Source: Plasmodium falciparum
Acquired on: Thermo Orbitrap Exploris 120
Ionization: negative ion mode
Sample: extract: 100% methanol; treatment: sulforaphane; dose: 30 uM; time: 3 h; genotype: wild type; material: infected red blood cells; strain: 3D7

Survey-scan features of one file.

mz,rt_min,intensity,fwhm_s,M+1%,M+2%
91.022,0.46,1.4e6,23,-,-
91.022,1.08,1.5e6,33,-,-
91.022,1.73,1.3e6,39,-,-
166.054,1.82,1.2e6,124,-,-
91.022,2.03,1.3e6,7,-,-
797.535,2.31,5.1e6,11,-,-
821.535,2.31,2.1e6,9,51,-
489.278,2.31,1.1e6,12,36,6
747.518,2.32,3.2e7,13,44,11
773.534,2.32,2.9e7,13,44,21
771.518,2.32,1.7e7,11,45,-
745.503,2.32,1.6e7,12,45,-
769.503,2.32,1.1e7,11,48,-
795.519,2.32,9.6e6,11,47,-
767.487,2.32,4.7e6,11,44,-
743.488,2.32,4.4e6,11,43,-
793.503,2.32,2.4e6,11,52,-
83.058,2.32,1.5e6,13,-,-
85.949,2.32,1.3e6,12,-,-
719.487,2.32,1.3e6,11,39,-
759.519,2.32,1.2e6,12,-,-
85.725,2.32,8.3e5,10,-,-
823.550,2.34,1.6e6,12,50,15
733.503,2.34,1.1e6,11,48,10
798.538,2.35,2.4e6,11,47,22
465.304,2.35,2.3e6,12,31,5
761.535,2.35,1.1e6,13,39,-
441.203,2.35,8.4e5,14,28,-
859.535,2.37,9.2e5,16,54,-
758.498,2.37,9.0e5,15,33,-
806.498,2.37,8.7e5,12,55,-
810.529,2.38,1.1e7,28,49,14
786.530,2.38,5.4e6,32,44,-
808.514,2.38,4.4e6,14,49,-
834.529,2.38,3.9e6,18,75,-
836.545,2.38,2.9e6,25,43,23
782.498,2.38,1.6e6,15,42,-
861.550,2.38,1.4e6,35,57,-
885.550,2.38,1.0e6,31,53,25
883.535,2.38,9.6e5,16,60,-
833.519,2.38,9.2e5,15,-,-
784.514,2.40,2.7e6,15,44,-
788.546,2.41,1.7e6,60,-,-
339.200,2.43,2.9e6,15,19,-
760.514,2.43,1.6e6,27,39,-
673.482,2.44,1.1e6,62,45,12
777.521,2.44,1.0e6,13,48,-
863.566,2.44,8.2e5,54,55,-
325.184,2.46,3.9e6,27,18,5
789.549,2.47,8.7e5,58,-,-
763.508,2.50,1.2e6,27,-,-
311.169,2.52,3.7e6,29,18,-
297.153,2.52,1.5e6,26,-,-
840.540,2.52,9.1e5,39,-,-
511.304,2.53,2.0e6,33,29,-
283.207,2.68,1.0e6,29,-,-
842.556,2.70,2.6e6,44,-,-
311.296,2.70,1.3e6,28,18,11
285.222,2.70,1.2e6,39,27,-
845.575,2.70,1.2e6,51,-,-
816.540,2.70,1.1e6,40,45,-
277.217,2.70,1.1e6,37,20,-
305.249,2.70,9.1e5,43,-,-
818.556,2.72,6.2e6,53,-,-
868.572,2.72,1.8e6,42,-,-
239.129,2.72,1.7e6,22,14,-
536.505,2.72,1.4e6,56,-,-
737.496,2.72,1.3e6,46,-,-
661.506,2.72,1.1e6,40,48,-
870.587,2.72,1.1e6,49,-,-
329.249,2.73,8.2e5,37,-,-
739.513,2.75,1.7e6,47,-,-
253.217,2.75,1.1e6,32,-,-
293.176,2.76,2.6e7,23,18,1
303.233,2.76,2.0e6,43,22,-
269.249,2.76,1.3e6,34,-,-
255.233,2.78,5.1e7,30,-,-
283.264,2.78,3.4e7,31,19,1
281.249,2.78,2.2e7,49,-,-
279.233,2.78,5.0e6,42,18,5
199.170,2.78,2.8e6,22,13,-
736.493,2.78,2.6e6,51,-,-
236.105,2.78,1.7e6,21,14,-
762.508,2.78,1.2e6,47,-,-
221.155,2.78,1.0e6,24,18,-
869.575,2.78,9.7e5,45,-,-
712.493,2.79,1.8e6,57,-,-
241.217,2.79,8.5e5,31,-,-
843.559,2.81,1.3e6,43,-,-
256.236,2.82,8.6e6,31,-,-
282.252,2.82,4.0e6,48,-,-
663.521,2.82,2.0e6,51,-,-
229.181,2.84,7.8e6,19,13,-
806.556,2.88,1.0e6,50,-,-
819.559,2.90,3.2e6,50,-,-
844.572,2.90,2.6e6,46,-,-
301.217,2.90,1.6e6,34,-,-
714.508,2.91,4.1e6,77,-,-
764.525,2.91,3.5e6,55,54,5
792.538,2.91,1.7e6,47,-,-
522.284,2.91,8.9e5,25,30,-
821.575,2.93,1.2e7,50,27,-
738.509,2.93,4.3e6,55,-,-
740.524,2.93,2.4e6,54,49,-
713.496,2.93,8.9e5,53,-,-
846.587,2.94,3.9e6,81,-,-
722.514,2.94,8.6e5,51,-,-
664.524,2.96,9.3e5,50,-,-
820.571,3.00,2.4e7,73,-,-
847.591,3.00,2.1e6,50,-,-
637.505,3.00,1.5e6,51,44,-
91.175,3.00,1.1e6,50,-,-
764.564,3.00,1.1e6,47,25,-
834.587,3.00,8.6e5,160,49,-
794.556,3.02,3.3e6,83,45,14
171.139,3.03,1.6e6,22,-,-
742.540,3.05,2.5e6,157,-,-
716.524,3.09,5.5e6,161,-,-
715.512,3.09,1.7e6,57,-,-
157.123,3.11,1.1e7,18,9,-
767.544,3.11,1.0e6,125,-,-
763.561,3.12,2.4e6,51,-,-
750.545,3.14,1.4e6,149,-,-
717.527,3.18,2.4e6,160,-,-
766.541,3.18,2.1e6,129,-,-
143.108,3.22,3.9e6,12,8,-
208.061,3.28,1.6e6,8,11,-
112.986,3.29,1.0e6,59,-,-
242.176,3.31,8.9e5,7,14,-
129.092,3.35,2.4e6,5,-,-
713.474,3.35,1.5e6,11,32,27
677.497,3.37,3.8e6,12,43,9
739.496,3.37,1.9e6,9,44,11
743.542,3.38,1.9e6,37,30,-
313.119,3.38,1.7e6,5,18,-
451.329,3.40,3.8e7,5,25,3
487.306,3.40,1.8e7,6,24,31
513.329,3.40,1.2e7,5,-,-
528.268,3.40,9.6e6,5,23,4
634.321,3.40,8.6e6,4,31,-
514.324,3.40,8.3e6,5,27,4
115.076,3.40,4.4e6,4,-,-
597.387,3.40,3.0e6,4,32,-
185.106,3.40,2.9e6,6,18,-
729.521,3.40,2.5e6,6,42,10
237.124,3.40,2.1e6,5,12,-
391.151,3.40,1.8e6,3,-,-
474.236,3.40,1.8e6,3,22,-
178.051,3.40,1.5e6,4,-,-
238.072,3.40,1.3e6,5,9,-
498.257,3.40,1.2e6,4,-,-
298.190,3.40,1.1e6,5,-,-
371.219,3.41,4.8e7,5,19,2
225.161,3.43,8.9e6,15,12,-
91.022,3.64,1.7e6,92,-,-
91.022,3.70,1.3e6,6,-,-
91.022,4.04,1.6e6,21,-,-
75.009,4.14,4.4e6,7,-,-
91.022,4.14,1.4e6,7,-,-
644.599,4.19,8.4e5,135,-,-
647.618,4.31,1.1e6,88,-,-
75.009,4.37,9.2e6,6,-,-
75.009,4.40,1.2e7,5,-,-
91.022,4.42,1.3e6,12,-,-
75.009,4.49,1.5e7,6,-,-
75.009,4.54,1.5e7,3,-,-
646.615,4.55,2.3e6,91,-,-
91.022,4.58,1.5e6,18,-,-
75.009,4.61,1.7e7,6,-,-
75.009,4.67,2.0e7,4,-,-
75.009,4.69,1.9e7,4,-,-
75.009,4.72,2.1e7,3,-,-
75.009,4.75,2.3e7,3,-,-
744.556,4.75,1.6e6,109,-,-
75.009,4.78,2.4e7,4,-,-
75.009,4.83,2.5e7,3,-,-
91.022,4.86,1.4e6,16,-,-
75.009,4.89,2.6e7,5,-,-
75.009,4.97,2.8e7,6,-,-
75.009,5.07,3.0e7,4,-,-
75.009,5.21,3.1e7,4,2,-
91.022,5.24,1.4e6,17,-,-
75.009,5.29,3.1e7,5,-,-
75.009,5.35,3.0e7,8,-,-
91.022,5.41,1.7e6,22,3,-
75.009,5.46,2.8e7,5,-,-
182.989,5.52,1.2e6,23,-,-
75.009,5.53,2.9e7,8,-,-
75.009,5.59,2.6e7,6,-,-
114.936,5.59,9.1e5,5,-,-
227.202,5.61,2.9e6,9,-,-
182.989,5.61,1.5e6,5,-,-
75.009,5.67,2.6e7,10,-,-
91.022,5.70,1.2e6,5,-,-
75.009,5.76,2.0e7,5,-,-
182.989,5.77,1.8e6,10,-,-
91.022,5.77,1.3e6,5,-,-
75.009,5.79,2.1e7,4,-,-
114.936,5.80,1.2e6,5,-,-
75.009,5.85,2.0e7,10,-,-
305.216,5.85,2.8e6,87,-,-
293.176,5.88,1.3e7,66,18,1
277.184,5.88,9.9e6,88,14,-
291.200,5.88,6.8e6,88,15,1
227.202,5.88,3.0e6,18,14,-
91.022,5.91,1.8e6,33,-,-
399.250,5.94,1.9e6,53,-,-
238.108,5.97,9.0e5,49,-,-
182.989,5.99,2.6e6,13,-,-
227.202,5.99,2.4e6,66,-,-
114.936,5.99,1.4e6,7,-,-
863.566,6.00,8.9e5,80,-,-
179.989,6.02,1.7e6,26,-,-
788.545,6.08,3.2e6,53,46,-
786.530,6.08,2.8e6,58,49,-
873.671,6.09,6.8e6,15,56,-
848.603,6.09,4.7e6,21,51,15
810.530,6.09,3.1e6,65,51,21
182.989,6.09,3.0e6,10,-,-
818.556,6.09,1.2e6,21,-,-
760.514,6.09,1.2e6,44,-,-
763.561,6.11,9.2e6,14,43,10
114.936,6.11,1.7e6,9,-,-
847.655,6.11,1.6e6,15,52,16
791.593,6.11,9.5e5,15,48,20
735.530,6.11,8.7e5,13,45,-
116.934,6.11,8.2e5,27,-,-
112.986,6.14,3.4e6,10,2,-
451.329,6.15,2.0e8,5,26,3
513.329,6.15,6.6e7,5,24,2
729.521,6.15,1.4e7,9,42,9
487.306,6.15,1.4e7,7,22,27
743.537,6.15,9.4e6,10,46,12
757.552,6.15,4.0e6,9,44,9
371.157,6.15,3.8e6,4,11,11
75.278,6.15,2.8e6,3,-,-
199.090,6.15,2.5e6,5,20,-
584.357,6.15,1.5e6,5,26,-
837.571,6.15,1.5e6,4,-,-
689.462,6.15,1.1e6,4,37,-
713.474,6.15,1.1e6,37,-,-
582.341,6.15,8.4e5,5,-,-
677.497,6.17,1.1e8,4,41,9
225.161,6.17,1.0e8,4,13,1
385.234,6.17,6.7e7,5,19,3
739.498,6.17,6.0e7,4,44,9
178.067,6.17,3.0e7,4,-,-
185.075,6.17,2.2e7,4,16,-
192.083,6.17,1.3e7,5,-,-
634.327,6.17,9.7e6,4,34,-
237.124,6.17,9.2e6,5,12,-
391.285,6.17,7.3e6,4,24,-
611.403,6.17,5.7e6,5,25,-
115.076,6.17,5.5e6,4,-,-
599.321,6.17,5.3e6,4,31,-
357.141,6.17,4.1e6,4,-,-
527.345,6.17,3.7e6,4,-,-
753.514,6.17,3.7e6,4,41,-
615.239,6.17,3.5e6,4,26,68
179.065,6.17,2.9e6,4,-,-
82.167,6.17,2.9e6,4,-,-
524.326,6.17,2.4e6,4,59,-
313.119,6.17,2.3e6,3,-,-
452.279,6.17,2.3e6,5,-,-
242.176,6.17,2.1e6,4,-,-
75.390,6.17,2.0e6,4,-,-
186.073,6.17,1.8e6,4,-,-
110.025,6.17,1.8e6,7,-,-
480.310,6.17,1.7e6,4,16,-
171.066,6.17,1.6e6,3,-,-
556.326,6.17,1.6e6,4,51,-
182.995,6.17,1.4e6,4,-,-
192.584,6.17,1.3e6,5,-,-
571.289,6.17,1.3e6,3,-,-
82.279,6.17,1.2e6,4,-,-
154.087,6.17,1.2e6,5,-,-
193.080,6.17,1.1e6,4,-,-
164.900,6.17,1.1e6,4,-,-
540.331,6.17,1.1e6,5,-,-
162.903,6.17,1.0e6,5,-,-
159.066,6.17,1.0e6,3,-,-
597.305,6.17,9.4e5,4,35,-
903.666,6.17,9.3e5,5,-,-
494.335,6.17,9.0e5,5,-,-
478.294,6.17,8.5e5,4,-,-
570.284,6.17,8.3e5,4,-,-
275.186,6.17,8.3e5,4,-,-
353.049,6.18,2.7e7,4,17,3
75.009,6.18,1.3e7,4,-,-
805.386,6.18,1.0e7,4,47,12
522.284,6.18,9.6e6,4,22,-
121.030,6.18,7.2e6,4,-,-
524.300,6.18,6.3e6,4,27,4
133.087,6.18,5.6e6,5,-,-
1031.554,6.18,2.3e6,3,47,-
520.268,6.18,1.7e6,4,-,-
298.190,6.18,1.3e6,3,-,-
544.269,6.18,1.2e6,4,-,-
498.257,6.18,1.0e6,3,-,-
528.268,6.20,1.7e7,4,22,-
474.236,6.20,7.6e6,4,23,-
138.056,6.20,3.8e6,5,8,-
577.328,6.20,3.8e6,4,27,-
597.387,6.20,1.7e6,4,31,-
190.054,6.20,9.6e5,4,-,-
208.062,6.20,8.8e5,4,-,-
514.324,6.21,6.8e6,108,29,-
75.009,6.24,1.2e7,6,2,1
75.009,6.28,1.3e7,10,2,-
94.981,6.37,1.0e6,16,-,-
75.009,6.40,8.1e6,15,-,-
91.022,6.41,1.4e6,9,-,-
308.125,6.49,8.6e5,19,14,-
94.981,6.52,1.1e6,11,-,-
91.022,6.70,1.5e6,17,-,-
91.022,6.96,1.6e6,23,-,-
91.022,7.20,1.4e6,18,-,-
166.054,7.28,1.4e6,91,7,6
371.219,7.31,3.8e6,25,19,2
89.024,7.43,1.1e6,75,-,-
563.312,7.48,1.3e6,15,28,5
94.981,7.55,1.3e6,59,-,-
609.318,7.57,8.5e5,42,32,8
89.024,7.63,1.6e6,12,-,-
94.981,7.69,1.3e6,7,-,-
915.596,7.70,3.0e6,45,-,-
91.022,7.70,1.5e6,56,-,-
653.282,7.75,3.7e6,17,26,5
89.024,7.75,3.3e6,7,-,-
415.183,7.75,3.2e6,17,-,-
128.035,7.75,1.1e6,11,-,-
164.072,7.75,1.0e6,5,-,-
76.604,7.80,8.7e5,16,-,-
164.072,7.81,1.5e6,4,-,-
128.035,7.83,1.5e6,5,-,-
94.981,7.83,1.2e6,45,-,-
89.024,7.86,2.0e7,3,-,-
89.024,7.87,2.5e7,5,-,-
89.024,7.89,2.9e7,5,-,-
187.042,7.92,3.0e6,5,5,-
221.012,7.92,8.3e5,3,-,-
89.024,7.93,3.3e7,4,-,-
128.035,7.93,2.0e6,6,-,-
135.031,7.93,1.1e6,5,-,-
536.294,7.95,1.3e6,15,-,-
497.172,7.95,8.8e5,42,19,-
89.024,7.96,3.5e7,4,3,-
89.024,7.99,3.7e7,3,3,-
537.287,7.99,1.5e6,16,30,5
535.290,8.02,5.1e6,15,-,-
135.031,8.02,2.1e6,10,5,-
485.192,8.02,1.6e6,16,17,5
89.024,8.04,3.6e7,4,-,-
237.083,8.05,1.2e6,14,-,-
89.024,8.07,4.0e7,9,-,-
82.954,8.08,1.5e6,17,-,-
128.035,8.16,7.9e6,15,4,-
237.083,8.22,2.4e6,8,-,-
237.101,8.22,1.1e6,21,-,-
477.186,8.23,3.6e6,27,-,-
951.388,8.23,1.2e6,30,50,-
475.190,8.27,4.7e7,26,-,-
239.095,8.27,1.9e6,24,-,-
713.289,8.27,1.9e6,31,31,13
130.087,8.28,4.8e6,13,-,-
238.089,8.30,1.2e6,25,-,-
237.091,8.31,3.1e8,24,9,4
476.194,8.31,8.3e6,26,11,8
128.035,8.31,4.7e6,5,-,-
689.428,8.33,2.0e7,73,35,6
76.604,8.33,9.6e5,23,-,-
299.092,8.33,8.5e5,22,-,-
237.098,8.34,2.4e6,16,-,-
146.046,8.43,1.5e6,6,-,-
89.024,8.45,4.5e6,10,-,-
259.130,8.45,1.2e6,19,11,-
497.229,8.49,1.0e6,18,-,-
76.604,8.49,8.7e5,14,-,-
94.981,8.51,1.2e6,5,-,-
497.172,8.55,1.0e6,11,18,8
448.179,8.57,1.6e6,13,15,10
620.272,8.57,1.4e6,9,26,3
146.046,8.58,3.1e6,13,5,-
916.600,8.58,1.5e6,14,27,6
91.022,8.58,1.4e6,5,-,-
382.173,8.64,2.6e6,12,18,2
130.087,8.66,5.6e6,15,5,-
225.161,8.66,4.1e6,28,13,-
487.306,8.66,3.4e6,24,-,-
489.303,8.66,1.1e6,25,27,-
451.329,8.67,5.6e6,24,-,-
513.329,8.69,1.8e6,24,-,-
452.332,8.74,1.4e6,24,13,-
144.030,8.75,9.2e5,17,6,-
569.265,8.77,3.9e6,4,31,-
171.066,8.78,1.4e6,17,9,-
166.054,8.80,1.8e6,19,5,-
91.022,8.80,1.6e6,11,-,-
488.309,8.81,8.7e5,25,-,-
729.521,8.83,3.6e6,26,46,-
